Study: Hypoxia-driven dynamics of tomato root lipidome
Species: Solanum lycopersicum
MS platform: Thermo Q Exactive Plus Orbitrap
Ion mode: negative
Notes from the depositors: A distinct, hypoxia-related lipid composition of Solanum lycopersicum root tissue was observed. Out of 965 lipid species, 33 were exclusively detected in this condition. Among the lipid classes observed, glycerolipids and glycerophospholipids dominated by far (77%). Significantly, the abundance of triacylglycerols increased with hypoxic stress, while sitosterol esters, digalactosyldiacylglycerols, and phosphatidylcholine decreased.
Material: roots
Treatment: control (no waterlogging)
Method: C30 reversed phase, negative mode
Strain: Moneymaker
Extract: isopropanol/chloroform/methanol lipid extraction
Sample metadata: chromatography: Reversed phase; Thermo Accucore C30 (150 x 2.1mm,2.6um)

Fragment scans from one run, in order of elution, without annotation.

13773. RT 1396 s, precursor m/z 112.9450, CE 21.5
68.9943 (100)

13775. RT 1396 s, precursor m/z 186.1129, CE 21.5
125.0959 (64),
139.8882 (3),
141.9037 (3),
142.8972 (15),
158.8921 (25),
169.0863 (4),
186.1128 (100)

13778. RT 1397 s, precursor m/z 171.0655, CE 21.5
64.0828 (8),
91.9531 (8),
109.0643 (12),
111.0209 (8),
111.0801 (10),
127.0751 (100),
127.1112 (16),
167.1931 (10),
171.0654 (45)

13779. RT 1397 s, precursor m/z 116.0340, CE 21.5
99.9244 (100)

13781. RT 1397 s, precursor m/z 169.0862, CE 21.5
71.0487 (11),
97.0642 (4),
125.0596 (9),
125.0959 (100),
169.0862 (42)

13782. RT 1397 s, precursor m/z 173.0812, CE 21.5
59.0123 (8),
61.9466 (2),
69.9885 (10),
69.9928 (15),
99.9246 (8),
111.0802 (52),
115.9195 (6),
116.9270 (6),
127.1116 (4),
129.0544 (4),
129.0911 (5),
129.8781 (15),
159.2004 (2),
173.0812 (100)

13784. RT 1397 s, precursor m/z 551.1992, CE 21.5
68.9942 (9),
70.0482 (6),
70.0524 (13),
112.9843 (100)

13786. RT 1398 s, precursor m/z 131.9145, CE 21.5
70.4726 (7),
99.9244 (7),
100.9323 (6),
115.9194 (100)

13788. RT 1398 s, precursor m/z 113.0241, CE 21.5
68.9943 (100)

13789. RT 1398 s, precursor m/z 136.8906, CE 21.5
93.0331 (39),
93.0447 (6),
96.1115 (4),
103.1417 (4),
136.8906 (100)

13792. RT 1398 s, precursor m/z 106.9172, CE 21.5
65.9970 (20),
67.0923 (13),
89.9244 (26),
106.9170 (100)

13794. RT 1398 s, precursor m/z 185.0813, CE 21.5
70.0671 (5),
123.0801 (6),
125.0957 (13),
138.8902 (6),
139.8888 (6),
140.8988 (71),
141.0910 (53),
141.9042 (8),
156.8940 (100),
185.0811 (43)

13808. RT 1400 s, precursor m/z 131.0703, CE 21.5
53.9860 (6),
59.0258 (6),
85.0644 (20),
87.0437 (45),
98.9376 (8),
99.9243 (44),
113.9249 (100),
131.0699 (42)

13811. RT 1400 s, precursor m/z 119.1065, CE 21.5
59.0120 (10),
60.0720 (11),
65.0739 (11),
99.9242 (13),
100.9245 (100),
101.9225 (55),
101.9284 (17)

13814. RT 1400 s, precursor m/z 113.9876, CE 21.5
68.9943 (100),
69.9976 (82),
97.9299 (14),
113.9877 (18)

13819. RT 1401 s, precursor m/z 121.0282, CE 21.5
94.0283 (4),
121.0282 (100)

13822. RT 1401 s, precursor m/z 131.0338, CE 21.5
52.9486 (5),
65.0261 (6),
85.0642 (24),
87.0438 (51),
99.9244 (42),
113.0232 (8),
113.9249 (100),
131.0339 (28)

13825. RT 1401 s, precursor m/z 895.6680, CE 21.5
71.0338 (100),
123.0810 (19),
264.1078 (19),
297.0318 (19),
328.3714 (24),
349.3405 (19),
374.0746 (20),
440.5213 (17),
458.9591 (18),
549.1444 (20),
671.4432 (20)

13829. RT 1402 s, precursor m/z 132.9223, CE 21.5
100.9321 (8),
115.9194 (100),
116.9194 (5),
132.9222 (20)

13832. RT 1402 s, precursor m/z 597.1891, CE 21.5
100.9323 (16),
112.9842 (11),
115.9193 (45),
158.9745 (100)

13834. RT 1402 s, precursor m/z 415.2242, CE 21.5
100.8603 (70),
123.1615 (77),
155.0672 (75),
186.8194 (86),
195.0568 (93),
276.7905 (83),
371.0286 (100),
392.3143 (86)

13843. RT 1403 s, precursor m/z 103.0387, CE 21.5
57.0331 (100),
59.0487 (24),
99.9243 (16),
100.9247 (23),
103.0387 (29)

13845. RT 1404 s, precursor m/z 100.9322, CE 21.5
99.9244 (33),
100.9019 (1),
100.9246 (35),
100.9322 (100),
100.9663 (1)

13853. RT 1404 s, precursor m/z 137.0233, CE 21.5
93.0333 (84),
93.0446 (14),
108.0205 (17),
109.8960 (11),
137.0233 (100)

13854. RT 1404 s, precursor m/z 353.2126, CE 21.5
65.0920 (2),
80.0810 (2),
96.1152 (2),
241.8656 (3),
353.2126 (100)

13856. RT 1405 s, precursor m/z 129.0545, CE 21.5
66.0552 (22),
72.0574 (29),
84.9375 (27),
85.0281 (91),
99.9243 (100),
101.0230 (24),
129.0547 (33)

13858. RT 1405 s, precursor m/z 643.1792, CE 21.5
100.9322 (24),
115.9194 (44),
158.9745 (100),
311.8190 (5)

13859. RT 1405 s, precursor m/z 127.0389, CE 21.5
83.0487 (100),
96.0340 (34),
127.0392 (85)

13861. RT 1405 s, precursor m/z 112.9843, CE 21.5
68.9943 (100),
112.9843 (9)

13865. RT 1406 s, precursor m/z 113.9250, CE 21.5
59.0486 (3),
68.9943 (68),
69.9976 (59),
97.9299 (13),
113.9249 (100)

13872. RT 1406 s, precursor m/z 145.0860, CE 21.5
83.0487 (4),
99.9242 (5),
100.9322 (58),
101.0593 (6),
101.9325 (6),
115.9194 (100),
116.9194 (10)

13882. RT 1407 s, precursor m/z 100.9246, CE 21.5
99.9244 (34),
100.9006 (1),
100.9246 (35),
100.9322 (100),
100.9667 (1)

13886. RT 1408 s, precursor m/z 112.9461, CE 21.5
68.9943 (100)

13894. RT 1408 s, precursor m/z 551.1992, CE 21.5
68.9942 (10),
112.9842 (100)

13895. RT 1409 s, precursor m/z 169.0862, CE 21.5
71.0487 (11),
83.0487 (4),
97.0644 (6),
125.0591 (6),
125.0959 (100),
169.0862 (38)

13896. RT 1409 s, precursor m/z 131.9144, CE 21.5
99.9243 (6),
100.9324 (7),
115.9194 (100)

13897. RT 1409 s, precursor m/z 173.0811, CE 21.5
59.0123 (8),
99.0077 (3),
99.9243 (12),
100.9319 (3),
111.0802 (58),
115.9193 (6),
116.9269 (11),
127.1116 (3),
129.0544 (4),
129.0907 (5),
129.8781 (19),
157.0229 (3),
173.0810 (100)

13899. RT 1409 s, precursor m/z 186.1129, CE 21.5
125.0959 (52),
127.8885 (3),
139.8883 (5),
141.9048 (3),
142.0945 (2),
142.8970 (13),
158.8922 (24),
186.1128 (100)

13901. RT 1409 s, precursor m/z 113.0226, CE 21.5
68.9943 (100)

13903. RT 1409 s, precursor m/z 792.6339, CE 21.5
68.9943 (13),
112.9843 (100)
